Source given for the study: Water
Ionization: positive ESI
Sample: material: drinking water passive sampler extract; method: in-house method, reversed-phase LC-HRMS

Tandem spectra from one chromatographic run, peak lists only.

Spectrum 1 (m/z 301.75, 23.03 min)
95.0850:61 105.0703:68 107.0830:50 119.0832:100 121.0971:58 129.0676:53 131.0850:50 133.0987:65 135.0771:52 145.0984:57 157.0965:50 159.1142:56 171.1158:66 185.1301:57 199.1111:49 211.1112:60 235.1410:52 299.1604:65

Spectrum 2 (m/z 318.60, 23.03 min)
105.0688:51 107.0830:50 119.0832:51 121.0986:55 131.0834:61 133.0987:49 145.0984:49 152.1043:54 157.0930:55 157.0983:72 157.1018:58 183.1166:54 185.1282:49 187.0702:100 187.0759:74 209.1331:59 313.1787:59 315.1595:68

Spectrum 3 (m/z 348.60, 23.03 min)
105.0688:75 107.0844:100 119.0832:90 119.0863:95 121.0971:81 133.0970:89 133.1003:90 143.0829:75 157.1018:84 159.1125:81 171.1140:88 173.0957:82 173.1290:79 187.1105:78 195.1139:73 213.1252:74 225.1192:73 241.1573:83

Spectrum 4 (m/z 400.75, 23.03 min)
107.0830:83 119.0832:100 119.0863:78 121.1002:73 123.0795:81 135.0787:74 145.0968:68 145.1018:67 157.1001:90 161.0949:73 189.1246:83 197.0956:73 199.1091:68 381.1958:73 385.2000:84 387.1891:71 397.1895:71 399.2149:75

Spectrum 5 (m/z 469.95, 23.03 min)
439.1981:84 439.2040:65 439.2422:64 441.1893:71 441.2099:75 441.2188:65 441.2246:85 441.2365:64 443.1967:81 443.2056:86 449.2197:63 451.2066:64 455.2204:66 457.2115:63 457.2175:69 457.2325:66 459.2250:78 465.2495:100

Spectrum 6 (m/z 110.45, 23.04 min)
51.0214:7 55.9336:68 56.9408:10 57.9335:50 58.0639:59 59.0717:21 59.9304:16 62.9286:11 62.9531:11 62.9565:7 62.9620:32 71.9282:20 72.9354:35 77.0368:16 80.9722:100 81.9364:52 91.0533:13 98.9818:18

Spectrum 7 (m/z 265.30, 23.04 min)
81.0682:67 105.0674:96 119.0817:73 119.0848:70 129.0660:56 131.0834:66 133.0970:66 143.0846:83 145.0984:73 145.1018:61 157.0965:94 157.1001:100 159.1125:69 159.1160:65 169.1017:70 171.1140:79 195.1139:57 257.1503:64

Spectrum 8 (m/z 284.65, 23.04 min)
95.0850:64 105.0674:100 105.0703:62 119.0848:86 131.0834:76 133.1003:63 133.1035:63 143.0829:59 145.0984:95 149.0963:59 157.0983:64 159.1160:66 171.1158:67 173.1290:57 183.1166:84 201.0413:56 201.0452:72 279.0900:87

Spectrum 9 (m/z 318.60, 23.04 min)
95.0823:56 105.0674:80 107.0830:81 119.0817:62 131.0850:64 133.1003:74 145.0984:56 152.1043:100 157.1001:62 171.1140:51 187.0759:83 195.1100:51 213.1272:54 313.1588:60 313.1762:62 313.1837:70 315.1544:74 315.1595:65

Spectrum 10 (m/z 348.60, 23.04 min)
105.0674:61 105.0703:55 107.0844:70 119.0848:100 121.0986:67 123.0811:57 133.1019:73 135.0771:74 135.0803:58 143.0829:66 149.0928:60 159.1142:71 161.0931:71 161.0967:61 171.1140:54 175.1093:54 329.1689:54 331.1485:60

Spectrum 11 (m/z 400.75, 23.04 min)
107.0844:77 109.0649:71 109.0986:71 119.0802:75 121.0986:76 123.0795:90 133.0970:73 133.1003:72 135.0771:75 145.0984:85 149.0911:74 171.1140:71 173.0939:72 175.0740:73 185.0919:70 373.1989:100 383.1912:79 397.1978:72

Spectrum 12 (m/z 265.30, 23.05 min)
81.0670:50 81.0708:51 105.0675:76 107.0845:52 119.0849:100 121.1018:51 129.0677:52 131.0819:77 133.0988:54 143.0814:57 143.0847:90 145.1002:70 157.0984:89 157.1019:76 159.1126:48 159.1161:47 171.1141:66 199.1469:54

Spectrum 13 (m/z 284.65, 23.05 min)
105.0689:100 107.0845:69 119.0833:90 121.1018:64 131.0835:63 131.0867:58 133.0955:74 133.0988:64 135.0772:60 145.1002:88 156.0918:65 157.1002:69 159.1126:72 161.0950:60 169.0982:76 171.1160:59 175.1094:59 201.0454:67

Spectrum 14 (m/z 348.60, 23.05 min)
81.0695:62 105.0660:62 105.0689:100 107.0816:89 109.1002:65 119.0833:89 121.0972:66 121.1003:62 123.0780:68 133.0971:77 135.0788:68 145.0985:75 157.0967:78 159.0789:63 159.1179:62 161.0950:73 185.0920:61 187.1106:64

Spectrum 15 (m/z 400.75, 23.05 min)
107.0816:72 109.0635:61 119.0849:100 121.0987:72 123.0780:66 133.0971:74 135.0755:79 135.0788:64 145.1002:62 147.0788:58 149.0964:59 157.1002:63 159.1161:72 171.1123:59 175.1075:59 187.1087:66 385.1892:60 389.1920:58

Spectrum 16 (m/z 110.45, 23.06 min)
51.0214:12 55.9336:99 56.9408:14 57.9335:78 58.0640:100 59.0717:32 59.9294:30 62.9264:20 62.9587:14 62.9621:15 65.0375:14 71.9282:34 72.9367:59 77.0381:20 79.0522:10 80.9722:69 81.9365:84 91.0533:20

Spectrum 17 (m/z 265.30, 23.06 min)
81.0683:49 105.0689:64 107.0830:54 119.0803:52 119.0833:100 131.0851:62 133.0988:45 143.0831:59 145.1002:58 145.1036:46 156.0918:49 157.1002:73 159.1108:49 159.1161:53 169.0982:45 171.1160:65 185.1302:48 257.1527:58

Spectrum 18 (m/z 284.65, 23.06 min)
105.0675:82 107.0845:77 119.0818:86 121.0987:69 133.0955:59 133.0988:84 135.0788:71 143.0814:60 143.0847:58 145.0968:100 157.1002:96 159.1143:69 161.0950:65 171.1123:57 173.0940:71 187.1087:60 201.0454:62 279.0948:72

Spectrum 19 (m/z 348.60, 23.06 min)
105.0660:71 105.0689:87 107.0845:98 109.1002:76 119.0833:94 121.0972:89 131.0835:73 133.0971:79 133.1004:78 143.0831:81 145.0985:98 157.0967:100 159.1143:75 169.1018:76 211.1480:81 239.1407:76 329.1717:84 331.1921:84

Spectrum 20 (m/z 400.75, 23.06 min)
95.0851:75 107.0816:88 109.1002:72 119.0818:92 119.0849:100 121.0987:88 123.0765:76 133.0971:81 135.0804:79 161.0950:88 173.1291:85 187.1087:78 187.1125:72 229.1159:79 375.1843:87 385.1974:80 389.1809:73 389.1948:84

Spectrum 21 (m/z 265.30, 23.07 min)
105.0675:92 105.0704:59 107.0845:48 119.0833:100 121.1003:49 129.0709:51 131.0819:65 131.0851:61 133.0988:49 142.0756:48 143.0831:70 145.1003:56 157.0967:75 157.1020:59 159.1126:59 171.1178:53 173.0922:51 257.1550:74

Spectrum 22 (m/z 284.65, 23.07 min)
69.0699:54 105.0689:100 107.0816:60 107.0860:67 119.0818:100 121.0987:54 133.0988:73 135.0772:70 143.0831:54 145.0986:81 147.0771:64 157.0984:82 159.1144:92 161.0932:59 171.1142:78 175.1113:56 201.0454:53 245.1505:57

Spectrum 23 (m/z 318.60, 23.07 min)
95.0837:54 105.0675:88 119.0833:57 119.0864:59 131.0883:54 145.0986:53 145.1019:68 147.0805:55 149.0947:53 152.1062:57 159.1161:59 171.1197:58 187.1087:57 213.1274:62 313.1591:64 313.1715:100 313.1765:61 315.1597:73

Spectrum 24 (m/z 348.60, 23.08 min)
107.0816:62 107.0845:73 119.0818:100 119.0864:85 121.1003:67 131.0803:54 133.0988:65 145.1003:80 147.0788:56 157.0984:72 159.1144:86 161.0968:53 171.1160:63 173.0959:78 185.1264:59 195.1141:76 199.1113:55 329.1743:54

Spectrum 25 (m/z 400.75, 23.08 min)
107.0831:80 107.0860:70 109.0635:65 119.0833:73 121.0987:100 123.0781:77 135.0788:79 145.0969:70 147.1145:83 157.1002:88 161.0950:73 173.0940:95 175.1113:67 199.1093:67 213.1254:75 375.2252:69 383.2162:73 397.1982:96

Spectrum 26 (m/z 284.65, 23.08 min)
105.0646:56 105.0675:82 105.0704:71 107.0860:65 119.0833:100 121.0972:56 121.1018:58 131.0819:65 133.0972:68 143.0831:60 145.0969:66 155.0831:73 157.0967:75 159.1126:61 169.1018:54 171.1197:63 173.0922:52 183.1148:59

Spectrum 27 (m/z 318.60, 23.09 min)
105.0675:58 107.0831:57 109.0987:47 119.0833:100 131.0803:48 131.0835:46 133.1004:50 145.0952:54 145.0986:59 145.1019:60 152.1045:69 157.0949:54 157.1020:49 159.1144:62 161.0968:49 211.1073:58 313.1690:98 313.1765:68

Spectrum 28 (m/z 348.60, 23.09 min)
105.0660:65 105.0689:75 107.0845:96 109.0987:76 119.0833:100 121.1003:76 131.0803:63 133.0988:85 143.0864:76 145.0986:82 147.0788:63 157.0984:86 159.1144:79 161.0950:68 171.1160:92 175.1076:72 187.1126:64 227.1418:65

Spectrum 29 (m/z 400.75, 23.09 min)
107.0845:68 109.0987:100 119.0818:65 121.1003:76 133.0972:74 133.1004:73 145.1003:90 149.0947:65 157.0984:61 161.0968:62 163.0736:62 195.1141:68 373.1721:67 375.1925:77 375.2143:66 381.2044:71 385.1920:77 387.1756:67

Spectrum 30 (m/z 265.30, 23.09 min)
105.0674:78 107.0829:56 119.0817:84 131.0818:57 133.0970:68 142.0754:54 143.0812:80 143.0846:79 145.0984:69 145.1018:76 157.0983:100 157.1036:53 159.1142:59 161.0949:53 169.0980:57 171.1140:56 183.1146:56 257.1525:70

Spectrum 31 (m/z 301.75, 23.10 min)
107.0829:65 119.0817:52 119.0847:68 121.0970:60 121.1001:51 131.0850:67 133.1003:54 143.0829:54 145.0967:74 145.1001:58 157.0948:51 157.1000:56 165.0460:100 165.0496:71 171.1121:55 173.0957:69 173.1308:80 183.1127:59

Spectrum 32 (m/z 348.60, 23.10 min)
105.0688:94 107.0829:80 107.0859:73 119.0832:90 121.0986:100 131.0818:68 133.0986:92 143.0846:79 145.0984:77 147.1144:64 157.1000:81 159.1142:75 161.0931:73 171.1140:64 173.0920:79 183.1165:67 189.0879:66 195.1139:75

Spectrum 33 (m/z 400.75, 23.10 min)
105.0688:65 107.0829:78 107.0859:72 119.0863:72 133.0970:69 135.0787:70 145.1018:100 149.0945:88 157.0983:65 161.0931:73 173.1289:72 187.1124:90 213.1231:77 379.1838:68 383.1801:79 385.1944:75 387.2139:74 391.1967:71

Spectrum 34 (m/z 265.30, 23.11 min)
105.0688:88 107.0844:51 117.0680:52 119.0832:100 119.0863:78 129.0675:63 131.0818:55 131.0850:58 133.0986:79 143.0796:52 143.0846:54 145.0984:73 157.0983:76 157.1018:69 159.1142:74 169.0980:76 171.1121:71 171.1158:57

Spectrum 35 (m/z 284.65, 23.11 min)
105.0674:100 107.0844:67 119.0832:90 121.0631:52 121.1001:62 129.0675:51 131.0818:59 131.0850:65 133.1003:60 143.0829:65 145.0984:95 157.1000:61 159.1160:61 159.1195:52 171.1140:78 187.1086:53 271.1634:59 279.0946:51

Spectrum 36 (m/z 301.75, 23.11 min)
105.0674:47 105.0702:37 107.0829:45 119.0817:52 119.0847:60 121.0986:38 123.0810:37 133.0986:39 143.0846:57 145.0984:53 157.0983:45 165.0460:100 165.0514:55 173.1326:39 183.1165:44 185.0919:42 195.1139:42 197.1291:41

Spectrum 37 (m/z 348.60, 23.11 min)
95.0836:56 105.0688:53 107.0829:63 109.0634:51 119.0832:63 121.0986:70 123.0795:56 133.0986:100 135.0770:56 143.0812:58 145.1001:91 157.0948:53 157.0983:73 157.1018:51 161.0949:53 171.1158:78 173.0938:61 183.1146:53

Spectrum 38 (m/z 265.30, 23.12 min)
105.0674:100 107.0815:61 119.0833:97 128.0600:58 129.0660:58 129.0692:55 131.0818:64 131.0850:59 142.0755:62 143.0813:94 145.0985:76 157.0948:64 157.0983:97 159.1142:62 169.0981:58 171.1159:70 173.0957:58 183.1166:53

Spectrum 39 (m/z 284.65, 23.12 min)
105.0674:100 107.0815:73 107.0859:74 119.0833:81 121.1002:78 133.0987:74 143.0830:93 145.0951:72 145.0985:89 157.0983:79 157.1001:79 159.1160:72 161.0913:75 161.0967:79 171.1122:68 173.1308:70 225.1234:77 271.1658:90

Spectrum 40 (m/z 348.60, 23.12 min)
107.0844:72 109.0620:60 119.0848:97 121.0971:71 131.0818:59 133.0971:64 133.1003:72 135.0787:58 143.0846:68 145.1001:60 147.0787:58 157.1001:100 159.1142:64 161.0931:58 161.0967:56 171.1140:60 183.1128:67 227.1416:66

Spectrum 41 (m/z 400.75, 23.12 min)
95.0850:64 107.0815:65 107.0844:68 109.1001:69 119.0833:71 121.0986:81 123.0795:73 133.1003:67 135.0771:68 145.0985:100 149.0929:71 157.0983:66 161.0949:61 173.0939:69 175.1093:73 201.1249:63 211.1092:65 227.1395:61

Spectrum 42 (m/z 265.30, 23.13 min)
93.0657:43 105.0674:61 119.0833:100 129.0692:44 131.0834:56 131.0866:42 133.0971:44 143.0830:77 143.0863:55 145.0968:69 145.1001:56 155.0813:45 157.0983:66 159.1142:57 169.1017:45 171.1122:44 173.1308:46 183.1147:42

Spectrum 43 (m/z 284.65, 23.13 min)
95.0823:60 105.0660:67 105.0688:94 107.0844:58 119.0817:83 121.1002:60 131.0818:77 133.1003:66 143.0830:82 145.0985:83 157.0966:75 157.1036:69 159.1142:68 161.0931:60 171.1122:67 183.1128:58 225.1255:74 271.1704:100

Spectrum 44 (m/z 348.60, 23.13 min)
105.0660:75 107.0830:75 109.0620:69 109.0986:71 119.0833:92 133.0987:93 145.0985:95 157.0948:69 157.1001:79 159.0806:78 159.1160:78 161.0949:100 171.1140:77 173.1271:73 187.1086:70 197.1311:70 239.1405:72 331.1919:70

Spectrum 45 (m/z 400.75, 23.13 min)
107.0830:64 109.1001:61 119.0833:100 121.0971:63 121.1002:64 133.0987:75 135.0787:81 157.0983:63 171.1159:56 187.1086:62 213.1211:60 373.1826:57 373.2016:55 383.1802:71 387.2113:70 397.1895:67 397.2007:56 397.2343:59

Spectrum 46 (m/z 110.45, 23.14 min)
51.0204:10 51.0224:7 55.9336:95 56.9408:15 57.9346:80 58.0640:100 59.0728:31 59.9294:24 62.9287:27 65.0375:9 71.9282:31 72.9366:60 77.0368:21 79.0534:11 80.0476:10 81.9364:79 91.0533:14 105.0689:10

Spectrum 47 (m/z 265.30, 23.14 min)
91.0533:57 105.0660:81 105.0689:70 119.0833:87 121.0987:58 129.0660:51 129.0692:50 131.0851:85 133.0987:69 143.0847:82 145.0985:84 156.0882:55 157.0984:100 159.1125:53 159.1179:54 161.0950:65 169.0981:51 171.1159:54

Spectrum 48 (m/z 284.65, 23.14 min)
81.0670:58 105.0675:69 107.0845:58 109.0620:48 119.0833:82 133.1004:55 145.0952:57 145.0985:58 157.0949:57 157.1002:76 159.1108:54 159.1143:67 171.1141:50 171.1178:49 183.1148:57 225.1277:57 271.1636:100 276.0495:60

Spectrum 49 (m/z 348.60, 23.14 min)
93.0684:63 105.0675:74 107.0845:53 107.0874:68 119.0833:100 121.0987:57 123.0796:54 131.0835:56 133.0987:50 135.0771:61 145.1002:67 157.0984:69 157.1019:58 159.1143:63 159.1179:53 171.1159:54 331.1870:60 345.1636:50

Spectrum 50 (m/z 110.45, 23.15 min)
51.0224:13 55.9336:100 56.9408:17 57.9335:83 58.0640:91 59.0717:30 59.9305:28 62.9276:32 65.0375:13 67.9335:10 71.9282:31 72.9354:62 77.0368:22 79.0534:12 80.0476:11 81.9364:86 91.0533:21 91.0560:13

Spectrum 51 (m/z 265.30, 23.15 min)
105.0675:89 107.0845:47 119.0833:96 121.0987:47 131.0835:73 133.0971:55 133.1004:49 143.0830:80 145.0985:100 155.0848:65 157.0984:95 157.1019:60 159.1125:70 159.1161:65 169.1000:56 171.1141:72 185.0939:49 185.1283:49

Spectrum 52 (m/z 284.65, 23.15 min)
105.0703:55 107.0801:41 107.0830:43 119.0818:59 119.0848:58 131.0835:43 133.0987:58 145.0985:50 149.0929:39 155.0866:40 157.0984:56 157.1019:41 225.1235:50 271.1636:71 271.1683:100 276.0448:40 276.0495:42 276.0542:39

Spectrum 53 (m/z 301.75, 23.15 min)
105.0689:57 107.0845:49 119.0802:60 119.0833:56 143.0814:53 145.1002:50 157.1002:57 157.1037:46 159.1143:49 165.0462:94 165.0498:100 169.0981:65 171.1141:64 173.1291:48 175.1094:50 183.1148:51 211.1480:49 276.0448:56

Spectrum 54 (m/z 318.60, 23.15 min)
105.0660:56 119.0833:57 119.0864:68 121.1002:55 131.0835:53 145.0968:100 149.0912:71 157.0984:50 157.1019:56 159.1143:54 159.1179:62 161.0950:60 173.0921:62 183.1186:54 211.1113:69 313.1714:49 313.1764:66 313.1814:50

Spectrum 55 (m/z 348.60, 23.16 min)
95.0809:52 107.0830:65 119.0848:78 123.0780:61 131.0819:56 133.0987:94 135.0788:60 145.0985:100 145.1019:68 147.0770:54 157.0984:63 161.0968:51 171.1123:61 171.1159:64 173.1291:57 209.1312:53 243.1345:62 331.1921:51

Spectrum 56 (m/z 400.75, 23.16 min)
107.0830:87 107.0859:100 109.1016:63 119.0833:78 123.0780:69 133.0987:74 135.0755:84 149.0947:67 161.0932:69 199.1112:67 375.1815:91 377.2020:72 381.2015:71 387.1755:63 395.1833:65 395.2140:68 397.2009:67 399.1759:63

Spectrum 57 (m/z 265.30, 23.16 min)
93.0684:54 105.0689:72 107.0830:69 109.0620:63 119.0833:95 121.0971:60 131.0851:91 143.0813:85 145.0985:88 155.0848:55 157.0984:100 159.1125:54 169.0999:93 171.1141:96 173.0939:55 173.1309:57 199.1468:56 257.1526:58

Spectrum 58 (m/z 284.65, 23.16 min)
105.0660:58 105.0689:100 119.0817:71 119.0848:66 131.0818:64 133.0987:54 143.0830:48 145.0968:54 147.1179:49 157.1001:96 159.1214:54 171.1141:49 225.1256:77 225.1319:63 271.1659:92 271.1728:91 276.0448:66 276.0494:78

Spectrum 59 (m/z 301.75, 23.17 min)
93.0684:46 105.0660:45 105.0689:50 107.0845:53 119.0833:41 119.0863:52 131.0818:62 143.0813:49 145.0985:47 145.1019:39 157.0966:48 165.0443:100 165.0497:86 169.0981:39 171.1177:43 183.1128:48 197.1331:40 276.0494:51

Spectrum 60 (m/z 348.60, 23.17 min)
95.0850:57 105.0689:74 107.0816:68 119.0848:94 121.0971:69 121.1002:58 133.0971:100 135.0788:72 143.0847:59 145.0985:87 149.0946:56 159.1161:76 161.0932:59 171.1141:66 173.0958:62 173.1327:62 175.1112:57 331.1869:58

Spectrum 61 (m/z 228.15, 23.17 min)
55.0530:71 79.0534:48 91.0533:63 93.0697:67 105.0674:100 105.0703:90 107.0845:51 119.0833:82 119.0863:76 128.0584:53 128.0616:50 129.0676:61 131.0834:67 133.1003:52 142.0755:49 143.0830:59 145.1002:60 157.0966:59

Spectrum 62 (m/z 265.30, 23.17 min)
95.0850:58 105.0674:100 105.0703:71 107.0859:53 119.0833:81 129.0660:57 129.0692:56 131.0851:69 133.1003:50 143.0813:54 143.0847:73 145.1002:74 157.0984:84 159.1107:60 159.1161:59 169.0999:63 171.1122:55 171.1159:60

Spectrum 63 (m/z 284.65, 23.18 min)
91.0519:49 105.0674:71 107.0845:52 119.0833:63 131.0851:56 133.1003:69 143.0830:58 145.0985:58 157.0948:61 157.1019:87 171.1141:52 181.0971:51 225.1214:55 225.1256:68 271.1613:62 271.1728:100 276.0448:57 276.0494:69

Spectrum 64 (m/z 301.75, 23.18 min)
105.0674:62 107.0845:74 109.0605:48 119.0833:60 119.0894:55 121.1002:55 131.0818:46 133.0987:46 135.0771:54 143.0847:59 145.0985:63 157.0984:62 159.1125:53 165.0461:89 165.0497:100 171.1177:54 185.1340:47 276.0471:73

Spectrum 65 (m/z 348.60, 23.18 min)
105.0674:86 107.0830:91 119.0833:100 123.0780:62 131.0834:69 133.0971:83 133.1003:73 135.0788:73 145.0985:75 145.1002:75 157.0984:77 157.1019:86 159.1161:85 171.1177:71 173.0939:77 173.1327:62 187.1086:68 199.1131:65

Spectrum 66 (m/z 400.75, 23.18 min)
107.0816:62 109.0987:65 119.0848:84 121.1002:69 133.0987:81 135.0788:61 145.1002:92 149.0946:60 157.0984:100 159.0771:68 159.1161:59 173.0939:61 187.1086:68 383.2050:65 385.1863:61 385.2028:63 391.2135:72 397.2120:60

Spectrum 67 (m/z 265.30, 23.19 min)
69.0675:41 105.0688:63 107.0859:48 119.0832:100 121.1002:38 129.0692:48 131.0818:47 133.0970:60 142.0755:42 143.0813:53 143.0863:47 145.0984:42 157.0948:43 157.1001:52 159.0806:42 159.1107:38 159.1142:37 257.1525:38

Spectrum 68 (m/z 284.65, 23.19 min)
67.0534:51 91.0533:100 91.0559:54 105.0674:57 119.0817:54 119.0848:60 129.0676:51 131.0850:47 145.0967:68 155.0865:48 157.0965:53 157.1018:63 159.1178:61 225.1213:63 225.1276:57 271.1681:78 271.1727:64 276.0470:60

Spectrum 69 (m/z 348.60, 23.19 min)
107.0830:94 109.0972:55 119.0817:81 121.0986:88 123.0795:84 131.0834:69 133.1003:55 135.0787:100 145.0984:69 145.1035:53 147.0804:53 157.1001:74 159.1142:61 171.1140:83 173.0957:63 199.1071:61 199.1487:60 331.1919:61

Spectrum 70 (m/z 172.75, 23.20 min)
55.0530:6 57.0691:91 77.0380:8 91.0533:15 102.0913:78 105.0674:14 115.0520:9 117.0680:5 119.0832:8 119.0878:5 128.0599:7 128.0631:7 129.0676:9 129.0708:6 131.0834:7 141.0665:6 158.1523:100 159.1567:6

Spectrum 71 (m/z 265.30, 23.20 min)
105.0674:94 107.0830:78 119.0832:94 119.0878:53 129.0660:52 131.0818:70 131.0850:61 133.0986:68 143.0829:60 143.0863:50 145.0967:83 145.1001:76 155.0847:70 157.1001:100 159.1142:83 165.0677:51 171.1140:64 185.1282:55

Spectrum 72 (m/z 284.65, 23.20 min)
91.0533:100 105.0688:61 107.0844:73 119.0832:60 131.0834:67 133.1003:58 145.0984:80 157.0948:66 157.0983:62 157.1018:60 171.1140:51 173.0920:51 225.1234:59 225.1297:54 271.1635:85 271.1681:73 271.1727:54 276.0493:61

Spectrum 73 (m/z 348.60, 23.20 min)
107.0815:59 107.0844:92 109.0634:57 119.0832:77 121.0986:71 123.0779:62 131.0818:67 133.0986:74 135.0771:74 145.1001:72 157.1001:82 159.1142:77 161.0913:60 171.1158:100 173.0957:57 211.1458:56 225.1318:60 269.1490:59

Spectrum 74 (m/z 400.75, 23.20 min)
107.0859:62 109.0620:70 119.0832:87 119.0863:74 121.0971:68 123.0779:75 125.0576:72 133.0970:72 135.0787:77 135.0820:67 145.0967:100 147.1144:67 149.0946:74 157.0983:69 161.0931:67 173.0957:89 187.1105:75 213.1272:66
